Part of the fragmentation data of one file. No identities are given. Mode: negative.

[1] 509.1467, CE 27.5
n	peak_mz	abundance
1	96.959	999
2	509.145	533
3	329.067	230
4	256.038	192
5	227.035	76
6	270.053	63
7	271.061	57
8	146.036	52
9	89.023	42
10	164.047	40
11	479.136	35
12	448.227	34
13	179.070	33
14	59.012	31
15	84.950	30
16	228.042	30
17	314.043	30
18	255.030	29
19	302.043	29
20	71.012	27
21	341.067	27
22	298.048	26
23	313.072	25
24	82.953	24
25	371.077	24
26	269.046	22
27	285.041	22
28	299.056	22
29	79.956	21
30	149.045	21
31	465.157	21

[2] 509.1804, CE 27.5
n	peak_mz	abundance
1	509.176	999
2	96.959	641
3	165.091	205
4	151.003	200
5	125.023	141
6	343.080	105
7	165.055	100
8	465.157	86
9	109.028	75
10	81.033	71
11	135.044	66
12	447.142	66
13	59.012	54
14	479.138	53
15	61.987	45
16	435.146	41
17	333.115	40
18	491.137	34
19	153.019	33
20	348.135	33
21	169.013	32
22	267.066	32
23	295.061	31
24	309.113	31
25	265.051	29
26	71.012	27
27	89.023	27
28	121.028	27
29	152.011	27
30	107.049	25
31	151.040	25
32	163.061	25
33	123.008	24
34	167.035	23
35	311.022	22
36	108.021	20

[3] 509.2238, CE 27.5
n	peak_mz	abundance
1	59.012	999
2	101.023	524
3	73.028	522
4	71.012	446
5	113.023	273
6	89.023	240
7	161.045	176
8	465.236	158
9	83.012	144
10	405.214	134
11	119.034	119
12	85.028	100
13	61.987	94
14	96.959	93
15	149.044	79
16	131.034	78
17	125.023	73
18	449.241	71
19	173.045	70
20	143.034	68
21	221.066	67
22	467.212	57
23	179.055	53
24	423.224	53
25	87.007	49
26	203.055	48
27	69.033	38
28	128.034	32
29	449.192	32
30	99.007	31
31	191.055	31
32	135.044	29
33	95.012	27
34	75.007	25
35	261.170	24
36	291.144	23

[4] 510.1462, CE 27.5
n	peak_mz	abundance
1	61.987	999
2	153.018	21

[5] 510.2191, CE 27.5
n	peak_mz	abundance
1	61.987	999
2	88.987	65
3	450.231	32
4	449.230	31

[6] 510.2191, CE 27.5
n	peak_mz	abundance
1	61.987	999
2	88.987	65
3	450.231	32
4	449.230	31

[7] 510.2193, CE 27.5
n	peak_mz	abundance
1	61.987	999
2	450.232	50
3	449.230	39
4	101.023	27

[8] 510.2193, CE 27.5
n	peak_mz	abundance
1	61.987	999

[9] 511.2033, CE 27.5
n	peak_mz	abundance
1	367.161	999
2	59.012	817
3	235.118	768
4	99.044	678
5	57.033	597
6	101.023	394
7	125.023	385
8	71.012	227
9	409.171	201
10	511.203	194
11	113.023	157
12	161.045	145
13	85.028	136
14	349.151	135
15	73.028	98
16	87.007	97
17	337.036	93
18	96.959	59
19	83.013	58
20	99.007	50
21	89.023	48
22	143.034	42
23	153.018	39
24	109.028	30
25	265.050	30
26	159.029	29
27	137.023	27
28	368.167	23
29	81.033	21
30	167.034	21

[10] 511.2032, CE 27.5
n	peak_mz	abundance
1	367.161	999
2	59.012	923
3	235.118	825
4	99.044	793
5	57.033	618
6	101.023	467
7	125.023	440
8	71.012	277
9	161.045	184
10	113.023	174
11	85.028	161
12	349.151	148
13	409.171	134
14	73.028	107
15	511.199	70
16	89.023	67
17	83.012	62
18	143.034	61
19	267.067	59
20	99.007	54
21	109.028	45
22	159.029	42
23	96.959	41
24	311.056	29
25	131.034	25
26	147.044	24
27	97.028	22
28	368.165	22
29	217.107	21

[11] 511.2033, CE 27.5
n	peak_mz	abundance
1	367.161	999
2	59.012	807
3	99.044	754
4	235.118	716
5	57.033	594
6	101.023	450
7	125.023	430
8	71.012	263
9	96.959	261
10	113.023	166
11	161.044	152
12	85.028	148
13	349.151	141
14	73.028	119
15	409.171	112
16	311.056	69
17	355.047	67
18	89.023	62
19	511.203	60
20	83.012	54
21	99.007	54
22	241.003	54
23	143.034	39
24	137.023	30
25	159.029	28
26	319.176	27
27	81.033	26
28	109.028	26
29	87.007	25
30	321.089	25
31	319.081	21
32	189.019	20

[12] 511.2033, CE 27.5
n	peak_mz	abundance
1	59.012	999
2	367.161	903
3	235.118	654
4	99.044	640
5	57.033	599
6	101.023	415
7	125.023	336
8	71.012	246
9	409.173	196
10	511.199	185
11	85.028	176
12	113.023	140
13	349.149	137
14	161.045	128
15	189.076	115
16	73.028	109
17	129.054	88
18	83.013	70
19	89.023	63
20	99.007	60
21	190.080	55
22	191.055	51
23	143.034	41
24	96.959	38
25	135.029	37
26	87.007	35
27	191.080	35
28	228.103	33
29	159.029	32
30	271.109	32
31	75.007	30
32	409.227	30
33	130.058	26
34	81.033	24
35	303.090	22
36	119.034	21

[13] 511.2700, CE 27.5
n	peak_mz	abundance
1	511.271	999
2	217.123	130
3	207.102	54
4	123.044	51
5	163.075	50
6	99.080	49
7	81.033	44
8	101.059	41
9	261.114	41
10	247.134	34
11	165.091	31
12	363.198	30
13	72.992	29
14	215.107	27
15	243.103	26
16	493.260	26
17	135.080	25
18	245.119	25
19	99.044	22
20	133.064	22
21	229.123	22
22	123.080	21
23	83.049	19
24	107.049	19
25	179.107	18
26	203.107	18
27	297.150	18
28	125.060	17
29	161.060	17
30	295.134	17
31	467.286	17
32	57.033	16
33	381.209	16
34	109.065	15
35	279.140	15
36	69.033	14

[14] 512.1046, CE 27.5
n	peak_mz	abundance
1	61.987	999

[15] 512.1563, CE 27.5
n	peak_mz	abundance
1	222.077	999
2	74.023	709
3	147.044	95
4	289.072	86

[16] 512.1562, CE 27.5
n	peak_mz	abundance
1	61.987	999
2	449.161	238
3	161.060	139
4	133.065	74
5	205.050	41
6	243.102	26

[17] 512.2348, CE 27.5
n	peak_mz	abundance
1	61.987	999

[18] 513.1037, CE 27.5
n	peak_mz	abundance
1	147.044	999
2	269.082	559
3	109.028	249
4	313.072	241
5	159.044	191
6	181.050	124
7	146.036	108
8	137.023	91
9	339.051	89
10	129.033	88
11	145.028	64
12	93.033	51
13	295.061	48
14	121.028	47
15	119.049	44
16	267.066	44
17	166.026	28
18	357.062	27
19	84.950	20
20	229.014	20

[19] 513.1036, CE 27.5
n	peak_mz	abundance
1	147.044	999
2	88.987	518
3	269.082	487
4	159.044	468
5	229.014	389
6	109.028	341
7	203.034	298
8	339.051	287
9	313.072	183
10	295.061	112
11	267.066	105
12	146.036	95
13	89.023	92
14	129.033	86
15	145.028	72
16	277.051	70
17	157.029	62
18	60.992	60
19	93.033	57
20	119.049	55
21	121.028	51
22	513.102	40
23	249.055	35
24	158.036	30
25	469.112	30
26	293.046	22
27	160.048	21
28	239.071	21
29	250.062	20
30	359.075	20

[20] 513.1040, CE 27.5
n	peak_mz	abundance
1	339.051	999
2	179.034	597
3	135.044	554
4	161.023	311
5	229.014	249
6	335.077	232
7	109.028	206
8	147.044	182
9	267.067	160
10	121.028	145
11	159.044	138
12	133.028	137
13	269.082	123
14	277.050	99
15	295.064	97
16	93.033	83
17	88.987	79
18	239.071	66
19	137.023	62
20	96.958	59
21	145.028	58
22	313.071	56
23	203.035	50
24	249.055	49
25	125.023	45
26	177.019	45
27	167.034	44
28	134.036	43
29	311.056	40
30	89.023	38
31	293.045	38
32	175.038	36
33	146.036	35
34	157.029	35
35	221.060	33
36	173.024	32

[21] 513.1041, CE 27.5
n	peak_mz	abundance
1	339.051	999
2	229.014	372
3	295.061	368
4	147.044	365
5	269.082	313
6	267.067	250
7	109.028	225
8	159.044	200
9	121.028	123
10	277.051	114
11	313.072	112
12	145.028	84
13	249.056	73
14	203.034	72
15	157.029	63
16	293.045	58
17	146.036	51
18	239.071	45
19	93.033	44
20	357.063	44
21	71.012	40
22	250.064	40
23	340.057	39
24	185.024	38
25	221.060	32
26	223.076	32
27	251.071	31
28	119.049	28
29	175.039	27
30	294.053	27
31	266.059	26
32	131.070	25
33	129.033	24
34	158.036	23
35	211.076	22
36	265.052	22

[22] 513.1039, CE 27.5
n	peak_mz	abundance
1	147.044	999
2	269.082	569
3	159.044	355
4	339.051	355
5	109.028	345
6	313.072	276
7	229.014	233
8	203.034	141
9	146.036	116
10	267.066	114
11	129.033	85
12	145.028	84
13	295.061	82
14	277.051	45
15	119.049	44
16	121.028	44
17	157.028	35
18	93.033	31
19	158.036	28
20	357.061	26
21	123.044	25
22	513.105	23
23	249.055	22

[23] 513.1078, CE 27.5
n	peak_mz	abundance
1	355.119	999
2	340.095	941
3	297.077	325
4	269.082	264
5	325.072	224
6	513.108	127
7	312.100	60
8	281.082	38
9	356.122	35
10	341.099	26
11	88.986	23

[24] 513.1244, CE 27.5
n	peak_mz	abundance
1	88.987	999
2	105.018	226
3	60.992	118
4	367.140	56
5	125.023	31
6	113.023	25

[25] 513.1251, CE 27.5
n	peak_mz	abundance
1	191.055	999
2	101.059	131
3	153.018	92
4	85.028	60
5	129.054	49
6	115.039	47

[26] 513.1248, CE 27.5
n	peak_mz	abundance
1	147.044	999
2	88.987	845
3	269.082	487
4	159.044	481
5	229.014	378
6	109.028	369
7	203.034	318
8	339.051	308
9	313.072	161
10	267.066	121
11	60.992	114
12	295.061	109
13	129.033	107
14	89.023	100
15	146.036	89
16	157.028	72
17	145.028	69
18	93.033	63
19	121.028	56
20	277.050	56
21	119.049	49
22	423.130	36
23	158.036	34
24	137.023	30
25	249.055	30
26	293.046	29
27	469.112	23
28	111.044	20

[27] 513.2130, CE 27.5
n	peak_mz	abundance
1	217.123	999
2	281.155	904
3	365.212	676
4	71.049	302
5	165.091	286
6	209.097	225
7	152.995	158
8	61.987	135
9	161.060	135
10	409.204	114
11	123.080	106
12	147.081	102
13	261.114	102
14	144.057	89
15	209.081	82
16	107.049	76
17	109.065	75
18	97.064	72
19	78.958	65
20	151.075	60
21	163.075	59
22	293.155	53
23	135.080	51
24	217.144	51
25	119.049	50
26	243.103	48
27	365.255	48
28	207.065	46
29	294.161	46
30	55.017	45
31	197.097	45
32	477.264	45
33	137.097	38
34	59.012	37
35	83.049	37
36	504.258	37

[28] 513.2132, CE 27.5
n	peak_mz	abundance
1	217.123	999
2	261.113	426
3	165.091	373
4	209.082	316
5	243.102	159
6	147.080	121
7	123.081	111
8	161.060	91
9	277.218	89
10	95.049	67
11	109.065	65
12	409.203	61
13	137.096	58
14	152.994	58
15	83.049	55
16	477.266	52
17	59.012	46
18	55.017	43
19	144.057	43
20	101.059	42
21	199.112	35
22	365.211	35
23	61.987	33
24	325.139	32
25	107.049	31
26	151.002	30
27	97.064	29
28	486.135	29
29	432.905	28
30	150.897	27
31	193.894	26
32	96.959	25
33	247.134	25
34	139.074	23
35	57.033	21

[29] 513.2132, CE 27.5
n	peak_mz	abundance
1	217.123	999
2	261.113	426
3	165.091	373
4	209.082	316
5	243.102	159
6	147.080	121
7	123.081	111
8	161.060	91
9	277.218	89
10	95.049	67
11	109.065	65
12	409.203	61
13	137.096	58
14	152.994	58
15	83.049	55
16	477.266	52
17	59.012	46
18	55.017	43
19	144.057	43
20	101.059	42
21	199.112	35
22	365.211	35
23	61.987	33
24	325.139	32
25	107.049	31
26	151.002	30
27	97.064	29
28	486.135	29
29	432.905	28
30	150.897	27
31	193.894	26
32	96.959	25
33	247.134	25
34	139.074	23
35	57.033	21

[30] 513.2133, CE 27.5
n	peak_mz	abundance
1	217.123	999
2	209.081	722
3	165.091	662
4	365.212	520
5	243.102	325
6	261.114	299
7	147.080	270
8	409.203	243
9	123.080	201
10	281.157	189
11	161.060	160
12	95.049	153
13	109.064	141
14	453.195	137
15	137.096	120
16	61.987	86
17	107.049	85
18	163.076	84
19	201.055	78
20	59.012	73
21	207.102	73
22	133.065	72
23	83.049	70
24	227.201	69
25	55.017	65
26	323.126	59
27	149.060	57
28	207.065	57
29	71.049	55
30	135.044	51
31	123.044	49
32	491.957	48
33	363.318	45
34	99.007	44
35	87.044	38
36	97.065	37

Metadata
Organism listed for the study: Ginkgo biloba
Acquired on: Q Exactive
Dataset: Reference metabolome of Ginkgo biloba, several tissues, redundant spectra removed
